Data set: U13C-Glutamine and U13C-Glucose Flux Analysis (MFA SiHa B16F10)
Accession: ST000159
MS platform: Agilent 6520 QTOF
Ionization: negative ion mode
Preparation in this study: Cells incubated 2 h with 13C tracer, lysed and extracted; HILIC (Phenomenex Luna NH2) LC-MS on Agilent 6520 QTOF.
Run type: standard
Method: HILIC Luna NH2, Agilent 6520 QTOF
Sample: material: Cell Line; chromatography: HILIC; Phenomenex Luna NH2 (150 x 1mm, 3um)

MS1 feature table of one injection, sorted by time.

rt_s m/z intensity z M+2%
7 292.890 1.5e3 - -
10 154.948 1.3e3 - -
14 339.122 1.0e3 - -
15 176.046 1.3e3 - -
15 283.262 9.5e2 - -
17 292.893 1.3e3 - -
17 154.946 1.3e3 - -
20 154.949 1.4e3 - -
21 581.946 9.4e2 - -
22 497.968 1.3e3 - -
23 228.866 1.3e3 - -
24 228.862 1.7e3 - -
24 268.983 1.3e3 - -
25 181.994 9.1e2 - -
28 581.444 1.4e3 - -
28 706.000 1.2e3 - -
29 181.991 1.2e3 - -
29 289.059 1.2e3 - -
33 717.928 9.4e2 - -
34 569.462 1.0e3 - -
35 291.104 9.6e2 - -
36 497.308 1.1e3 - -
37 368.977 9.8e2 - -
39 583.943 1.2e3 - -
41 318.981 1.0e3 - -
41 581.429 1.0e3 - -
41 339.125 9.5e2 - -
43 939.938 2.2e3 - -
45 249.037 1.2e3 - -
45 606.940 9.9e2 - -
46 218.986 1.9e3 - -
47 555.948 2.2e3 - -
47 997.004 1.1e3 - -
49 631.951 9.8e2 - -
49 497.973 9.3e2 - -
50 544.964 1.1e3 - -
51 475.162 1.2e3 - -
52 469.466 1.4e3 - -
57 447.469 2.3e3 - -
57 655.940 1.6e3 - -
58 339.123 9.9e2 - -
59 583.953 9.3e2 - -
60 268.983 1.4e3 - -
65 1031.942 9.5e2 - -
67 631.945 9.4e2 - -
68 447.467 1.2e3 - -
68 1000.930 9.2e2 - -
69 1031.954 1.1e3 - -
71 881.955 1.0e3 - -
78 249.038 1.2e3 - -
78 451.162 9.7e2 - -
79 289.059 1.4e3 - -
79 480.970 1.3e3 - -
81 656.450 1.1e3 - -
83 500.970 1.2e3 - -
84 1031.945 1.5e3 - -
84 500.167 1.1e3 - -
85 522.968 1.5e3 - -
86 318.980 1.0e3 - -
88 655.942 2.2e3 - -
88 168.990 1.9e3 - -
89 335.063 1.4e3 - -
91 956.963 1.4e3 - -
93 1074.925 2.0e3 - -
93 422.472 1.8e3 - -
93 530.953 1.7e3 - -
93 547.967 9.5e2 - -
94 261.056 1.2e3 - -
97 400.477 1.8e3 - -
100 325.030 1.4e3 - -
101 593.958 1.7e3 - -
101 956.968 1.4e3 - -
102 549.969 2.5e3 - -
102 571.961 2.0e3 - -
102 268.980 1.2e3 - -
103 1001.927 1.4e3 1 -
103 441.133 1.1e3 - -
103 525.972 1.0e3 - -
104 292.891 1.2e3 - -
109 496.279 9.4e2 - -
110 274.052 1.4e3 - -
110 407.282 1.3e3 - -
110 388.129 1.2e3 - -
110 514.332 1.1e3 - -
110 334.143 9.3e2 - -
111 94.991 1.1e3 - -
111 220.064 9.5e2 - -
112 296.083 2.3e3 - -
112 374.065 1.4e3 - -
112 347.097 1.3e3 - -
112 307.069 9.7e2 - -
112 94.989 9.2e2 - -
113 274.056 2.0e3 - -
113 329.096 1.2e3 - -
113 382.167 1.0e3 - -
113 261.059 9.7e2 - -
114 339.125 1.9e3 - -
114 291.103 1.2e3 - -
114 275.110 9.4e2 - -
115 249.041 2.4e3 - -
